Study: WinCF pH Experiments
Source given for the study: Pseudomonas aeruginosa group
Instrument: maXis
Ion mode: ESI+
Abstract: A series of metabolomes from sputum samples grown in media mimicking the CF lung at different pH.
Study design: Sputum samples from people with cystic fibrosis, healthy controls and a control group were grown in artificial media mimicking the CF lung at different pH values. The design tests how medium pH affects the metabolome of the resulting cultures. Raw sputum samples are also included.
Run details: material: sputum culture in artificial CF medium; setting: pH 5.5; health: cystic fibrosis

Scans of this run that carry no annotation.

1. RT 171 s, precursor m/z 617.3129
peaks <- data.frame(mz = c(199.183, 227.177, 219.096, 245.074, 334.127, 302.097, 373.132, 173.052, 286.144, 486.220, 201.090, 504.227, 245.100, 462.737),
  intensity = c(100, 72, 36, 35, 28, 28, 27, 25, 24, 23, 21, 20, 18, 18))

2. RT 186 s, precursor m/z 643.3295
peaks <- data.frame(mz = c(229.155, 286.141, 230.156, 387.177, 245.078, 415.185, 136.067, 643.328, 340.180, 466.242, 301.169, 229.187, 176.047, 133.004),
  intensity = c(100, 58, 21, 20, 19, 17, 17, 16, 15, 14, 13, 13, 13, 12))

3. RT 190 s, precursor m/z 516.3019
peaks <- data.frame(mz = c(199.178, 227.173, 173.125, 145.062, 287.142, 233.112, 120.083, 203.103, 118.082, 233.162, 286.136, 155.092, 160.082, 399.222),
  intensity = c(100, 34, 32, 27, 23, 22, 22, 18, 18, 16, 16, 16, 14, 14))

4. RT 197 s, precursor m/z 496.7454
peaks <- data.frame(mz = c(201.124, 229.116, 120.082, 155.084, 444.743, 202.128, 169.130, 213.124, 263.147, 338.673, 228.999, 183.110, 212.064, 386.181),
  intensity = c(100, 31, 21, 18, 15, 13, 11, 11, 11, 11, 11, 10, 10, 10))

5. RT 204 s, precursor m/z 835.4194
peaks <- data.frame(mz = c(635.300, 636.308, 226.117, 637.320, 504.199, 433.240, 298.175, 201.122, 389.163, 341.145, 189.091, 526.268, 540.240, 238.170),
  intensity = c(100, 25, 23, 17, 15, 15, 15, 14, 14, 14, 13, 13, 12, 12))

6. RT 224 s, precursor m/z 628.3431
peaks <- data.frame(mz = c(159.090, 414.213, 228.137, 120.084, 177.103, 63.091, 594.818, 412.149, 529.738, 282.161, 546.262, 259.147, 116.069, 142.126),
  intensity = c(100, 92, 64, 37, 22, 20, 20, 19, 19, 19, 18, 18, 17, 17))

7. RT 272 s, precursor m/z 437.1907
peaks <- data.frame(mz = c(437.189, 367.929, 301.086, 303.126, 227.164, 302.101, 337.206, 185.120, 304.941, 355.199, 362.149, 272.121, 302.945, 309.106),
  intensity = c(100, 16, 14, 14, 13, 12, 12, 11, 11, 11, 11, 11, 11, 11))

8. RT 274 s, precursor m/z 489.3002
peaks <- data.frame(mz = c(489.302, 135.082, 147.047, 136.080, 237.070, 399.162, 185.153, 167.004, 191.074, 277.112, 333.193, 351.347, 416.901, 470.291),
  intensity = c(100, 91, 71, 65, 54, 54, 52, 50, 50, 50, 50, 50, 50, 50))

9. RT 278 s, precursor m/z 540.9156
peaks <- data.frame(mz = c(352.945, 354.945, 379.031, 381.035, 353.958, 540.915, 380.036, 382.033, 210.066, 200.954, 153.001, 379.075, 538.930, 459.945),
  intensity = c(100, 74, 67, 67, 45, 42, 30, 27, 27, 26, 21, 21, 20, 20))

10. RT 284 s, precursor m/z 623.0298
peaks <- data.frame(mz = c(623.029, 415.980, 437.203, 540.002, 287.940, 471.233, 442.791, 207.117, 588.957, 540.933, 620.310, 314.949, 359.072, 415.826),
  intensity = c(100, 66, 52, 44, 42, 41, 41, 34, 34, 31, 31, 30, 29, 28))

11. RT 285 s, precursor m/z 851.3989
peaks <- data.frame(mz = c(437.195, 438.196, 254.148, 173.074, 274.968, 438.027, 120.060, 136.073, 229.116, 437.247, 442.708, 440.202, 250.186, 575.480),
  intensity = c(100, 25, 12, 12, 11, 11, 11, 10, 10, 10, 10, 10, 9, 9))

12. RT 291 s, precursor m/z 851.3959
peaks <- data.frame(mz = c(437.190, 438.203, 203.072, 136.080, 247.102, 639.145, 309.229, 849.299, 278.852, 697.355, 416.209, 317.172, 538.103, 419.230),
  intensity = c(100, 60, 15, 15, 14, 14, 14, 13, 13, 13, 12, 12, 12, 11))

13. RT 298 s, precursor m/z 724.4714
peaks <- data.frame(mz = c(437.190, 438.277, 648.551, 438.200, 647.530, 159.113, 534.448, 435.199, 488.762, 308.865, 448.941, 381.046, 129.101, 119.082),
  intensity = c(100, 17, 17, 15, 15, 13, 12, 12, 12, 12, 12, 12, 11, 11))

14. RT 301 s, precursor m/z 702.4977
peaks <- data.frame(mz = c(288.289, 289.290, 437.194, 290.294, 222.082, 283.137, 322.122, 110.069, 302.692, 279.264, 438.212, 172.064, 325.312, 120.093),
  intensity = c(100, 38, 20, 15, 12, 12, 12, 11, 11, 10, 10, 10, 10, 10))

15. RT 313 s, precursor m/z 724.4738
peaks <- data.frame(mz = c(437.195, 438.196, 439.200, 365.090, 440.202, 316.181, 115.039, 438.269, 313.332, 713.993, 437.100, 437.312, 703.937, 124.946),
  intensity = c(100, 22, 15, 10, 10, 9, 9, 8, 7, 7, 7, 7, 7, 7))

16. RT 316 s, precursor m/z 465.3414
peaks <- data.frame(mz = c(184.073, 124.996, 447.126, 279.230, 398.384, 306.873, 313.205, 323.232, 255.067, 322.332, 139.052, 175.070, 246.062, 185.071),
  intensity = c(100, 15, 13, 12, 12, 11, 11, 11, 11, 11, 11, 11, 11, 11))

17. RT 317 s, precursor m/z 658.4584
peaks <- data.frame(mz = c(244.265, 437.190, 245.265, 437.282, 294.227, 288.280, 337.273, 524.117, 240.923, 296.163, 625.334, 499.169, 173.124, 211.939),
  intensity = c(100, 34, 27, 18, 18, 16, 15, 15, 15, 15, 14, 14, 14, 14))

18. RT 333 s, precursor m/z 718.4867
peaks <- data.frame(mz = c(304.287, 305.289, 437.195, 306.294, 268.256, 422.337, 304.348, 268.309, 119.110, 256.272, 513.199, 651.623, 139.050, 142.931),
  intensity = c(100, 20, 13, 6, 4, 4, 4, 3, 3, 3, 3, 3, 3, 3))

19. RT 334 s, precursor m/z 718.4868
peaks <- data.frame(mz = c(304.286, 305.287, 437.195, 438.199, 302.264, 119.101, 304.346, 246.122, 281.130, 303.215, 307.135, 386.669, 304.227, 185.056),
  intensity = c(100, 25, 17, 7, 4, 4, 4, 3, 3, 3, 3, 3, 3, 3))

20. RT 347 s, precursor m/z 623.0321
peaks <- data.frame(mz = c(623.025, 437.198, 540.002, 438.198, 307.163, 477.998, 238.010, 504.103, 316.311, 322.044, 140.143, 450.901, 305.764, 471.190),
  intensity = c(100, 89, 84, 50, 40, 40, 39, 38, 37, 36, 35, 35, 33, 33))

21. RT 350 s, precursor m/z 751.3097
peaks <- data.frame(mz = c(437.193, 337.103, 438.200, 338.103, 531.836, 177.058, 249.932, 421.218, 335.268, 496.247, 129.057, 184.083, 604.822, 340.247),
  intensity = c(100, 31, 28, 10, 9, 9, 8, 8, 8, 8, 7, 7, 7, 7))

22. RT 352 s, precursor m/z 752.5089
peaks <- data.frame(mz = c(437.197, 438.193, 335.218, 338.101, 338.308, 186.076, 293.836, 184.072, 118.971, 544.248, 282.148, 473.203, 435.209, 337.227),
  intensity = c(100, 45, 19, 15, 13, 13, 12, 11, 11, 11, 10, 10, 10, 10))

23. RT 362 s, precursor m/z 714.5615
peaks <- data.frame(mz = c(316.319, 282.280, 317.324, 283.277, 437.196, 318.927, 421.220, 371.156, 318.326, 437.232, 294.992, 372.200, 201.077, 265.269),
  intensity = c(100, 46, 28, 19, 16, 11, 11, 10, 10, 10, 9, 9, 9, 9))

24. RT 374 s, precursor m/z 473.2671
peaks <- data.frame(mz = c(433.233, 415.226, 434.224, 415.266, 230.125, 314.110, 267.177, 394.084, 109.101, 118.086, 313.171, 372.273, 446.224, 470.880),
  intensity = c(100, 14, 6, 6, 5, 5, 5, 4, 4, 4, 4, 4, 4, 4))

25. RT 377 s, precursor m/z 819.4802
peaks <- data.frame(mz = c(184.073, 421.234, 518.316, 422.243, 185.076, 519.314, 104.108, 817.688, 423.244, 460.261, 437.199, 184.103, 389.030, 177.975),
  intensity = c(100, 88, 23, 14, 12, 12, 11, 9, 8, 8, 8, 8, 7, 7))

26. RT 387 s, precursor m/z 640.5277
peaks <- data.frame(mz = c(199.072, 299.159, 399.248, 242.285, 400.253, 545.339, 365.130, 522.358, 300.160, 524.236, 240.032, 368.306, 302.803, 144.135),
  intensity = c(100, 87, 66, 61, 30, 25, 21, 19, 17, 15, 15, 14, 14, 14))

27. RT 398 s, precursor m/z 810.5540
peaks <- data.frame(mz = c(184.073, 133.086, 177.113, 335.260, 157.084, 341.303, 291.230, 379.301, 309.215, 793.535, 175.100, 181.091, 204.076, 751.522),
  intensity = c(100, 54, 49, 37, 26, 21, 20, 20, 20, 20, 20, 18, 18, 17))

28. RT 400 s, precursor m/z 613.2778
peaks <- data.frame(mz = c(335.125, 301.142, 336.129, 335.255, 317.203, 302.150, 337.105, 611.351, 333.193, 201.150, 425.404, 481.280, 184.083, 279.087),
  intensity = c(100, 32, 31, 27, 21, 20, 20, 20, 18, 17, 17, 16, 15, 15))

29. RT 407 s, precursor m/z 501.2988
peaks <- data.frame(mz = c(461.263, 359.207, 133.087, 291.232, 443.254, 165.090, 485.345, 177.113, 209.117, 360.209, 247.209, 210.115, 462.263, 486.349),
  intensity = c(100, 47, 45, 41, 29, 26, 21, 20, 18, 15, 11, 11, 10, 9))

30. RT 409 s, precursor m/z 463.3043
peaks <- data.frame(mz = c(463.302, 337.164, 184.073, 151.088, 351.169, 280.195, 116.069, 188.067, 243.119, 269.048, 113.071, 111.034, 165.001, 199.095),
  intensity = c(100, 10, 9, 8, 7, 7, 7, 7, 7, 7, 6, 6, 6, 6))
